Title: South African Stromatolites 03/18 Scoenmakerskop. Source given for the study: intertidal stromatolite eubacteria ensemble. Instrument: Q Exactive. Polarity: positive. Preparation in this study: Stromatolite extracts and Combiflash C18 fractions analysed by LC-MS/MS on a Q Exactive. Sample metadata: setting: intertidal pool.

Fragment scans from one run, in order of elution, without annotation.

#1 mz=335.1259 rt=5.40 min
81.0700 5
95.0857 8
131.0855 9
133.1016 9
145.1016 8
164.8410 6
171.1171 7
173.1326 11
219.1390 13
335.1255 100

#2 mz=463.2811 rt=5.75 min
93.0700 11
105.0700 11
107.0857 17
119.0860 11
121.1012 10
133.1016 11
145.1015 15
157.1017 13
159.1173 9
463.2750 100

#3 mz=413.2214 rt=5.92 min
149.0125 1
293.1791 27
311.1898 100
329.2007 17
334.2059 8
352.2161 2
367.2165 14
413.2208 2

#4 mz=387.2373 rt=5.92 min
85.9799 38
95.0857 3
107.0858 4
137.0604 4
148.9706 4
277.1805 6
314.8117 3
323.2384 100
370.1291 13
387.2371 31

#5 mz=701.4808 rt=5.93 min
177.0894 7
231.1360 52
246.1602 10
297.1832 15
311.1932 5
327.2230 9
345.2336 7
373.2271 22
669.4512 7
701.4767 100

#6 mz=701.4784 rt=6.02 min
189.0890 5
231.1358 55
232.1443 4
246.1604 9
255.1352 5
297.1831 23
298.1931 4
312.2072 4
412.2609 7
701.4771 100

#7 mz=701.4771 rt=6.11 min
189.1255 6
203.1045 11
231.1359 64
232.1443 12
246.1606 14
255.1372 5
269.1532 5
297.1834 7
412.2597 13
701.4767 100

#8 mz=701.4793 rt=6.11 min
189.1263 6
203.1053 14
231.1362 63
231.1575 5
232.1447 15
246.1610 10
297.1843 9
381.2404 4
412.2602 11
701.4779 100

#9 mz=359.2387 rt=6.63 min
79.9256 2
85.9800 17
86.9875 12
160.1228 11
228.1856 23
295.2406 6
296.2489 6
330.0597 2
357.0536 2
359.2386 100

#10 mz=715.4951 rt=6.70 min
91.9048 7
177.0888 6
231.1360 13
297.1833 32
363.2294 5
369.2428 7
395.2553 9
461.3019 6
685.4820 8
715.4921 100

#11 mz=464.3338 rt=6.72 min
95.0857 38
109.1013 4
123.1170 4
145.1018 5
191.1068 5
207.2110 6
257.2277 4
303.2324 100
321.2425 7
446.3720 8

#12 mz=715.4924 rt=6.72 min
177.0893 7
231.1365 10
297.1832 69
312.2066 15
313.2755 6
329.1783 5
365.2459 5
395.2560 16
685.4822 9
715.4946 100

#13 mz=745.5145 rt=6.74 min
295.1943 16
313.2055 100
331.2161 52
336.2212 7
354.2319 3
369.2321 18
387.2424 16
415.2373 48
607.4615 6
625.4724 7

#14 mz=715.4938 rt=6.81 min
177.0902 7
203.1046 9
231.1356 39
246.1592 9
297.1831 51
312.2068 6
363.2301 6
395.2561 16
685.4844 7
715.4931 100

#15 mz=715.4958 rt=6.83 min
203.1039 8
231.1361 44
246.1595 8
297.1832 54
312.2058 13
363.2311 5
365.2480 6
395.2569 10
685.4802 10
715.4935 100

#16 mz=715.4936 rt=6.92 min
177.0892 5
203.1051 13
231.1360 100
246.1597 16
269.1515 5
297.1828 40
312.2059 7
395.2550 7
426.2759 5
715.4923 99

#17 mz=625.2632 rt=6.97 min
165.0885 11
195.0990 8
487.2151 13
493.2560 7
538.2574 21
547.2350 100
565.2426 9
575.2236 8
607.2551 51
625.2686 60

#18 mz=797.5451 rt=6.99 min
321.2101 44
339.2212 100
357.2327 10
362.2372 10
395.2477 33
402.4592 2
441.2529 18
474.3956 2
659.4939 4
763.8756 2

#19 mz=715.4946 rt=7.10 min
91.9070 2
151.0737 3
231.1360 49
231.1572 3
246.1602 7
297.1827 12
312.2068 2
343.2262 3
685.4871 4
715.4927 100

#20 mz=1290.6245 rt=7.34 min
91.9049 4
239.0461 5
337.0250 18
393.0867 11
469.1191 7
525.1804 29
581.2437 70
596.0239 4
637.2043 7
637.3058 100

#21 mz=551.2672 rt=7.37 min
214.1055 2
342.8788 2
477.2709 3
515.2438 11
522.2231 3
533.2559 13
544.2982 1
551.2651 100

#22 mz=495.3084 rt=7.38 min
369.2405 21
495.3085 100

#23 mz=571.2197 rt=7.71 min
81.8691 25
91.9042 21
107.0864 20
398.3555 28
498.2026 32
499.9026 25
527.2427 100
553.2224 66

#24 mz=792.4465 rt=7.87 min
193.1199 30
220.0720 5
261.1087 6
325.2141 10
357.2392 15
375.1758 6
465.2631 21
497.2873 60
528.3046 11
792.4474 100

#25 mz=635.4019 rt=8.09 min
158.9635 5
226.9515 10
241.1203 10
326.9509 4
371.2353 5
387.2303 57
402.2529 34
500.8985 4
572.9498 4
635.3969 100

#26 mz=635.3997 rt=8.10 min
161.0935 8
241.1206 9
256.1414 3
371.2354 13
387.2291 59
387.9502 4
402.2538 34
466.6995 3
635.3981 100

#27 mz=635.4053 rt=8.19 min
161.0940 11
200.0806 7
226.9516 7
227.1410 7
241.1207 24
281.1520 6
371.2350 18
387.2301 100
402.2536 73
635.4069 63

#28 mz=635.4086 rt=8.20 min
90.9769 8
161.0939 11
174.1018 8
226.9518 9
241.1201 12
256.1439 9
371.2355 17
387.2303 100
402.2532 70
635.4055 57

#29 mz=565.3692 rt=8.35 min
95.0858 2
191.1043 24
193.0833 7
209.1146 4
235.0927 2
253.1048 6
313.2727 3
507.3290 17
547.2736 1
565.3694 100

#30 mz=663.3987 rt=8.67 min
91.9028 5
255.2073 5
297.2444 4
372.2394 5
469.7524 5
509.3011 11
511.3879 5
603.3802 13
650.7772 5
663.4010 100
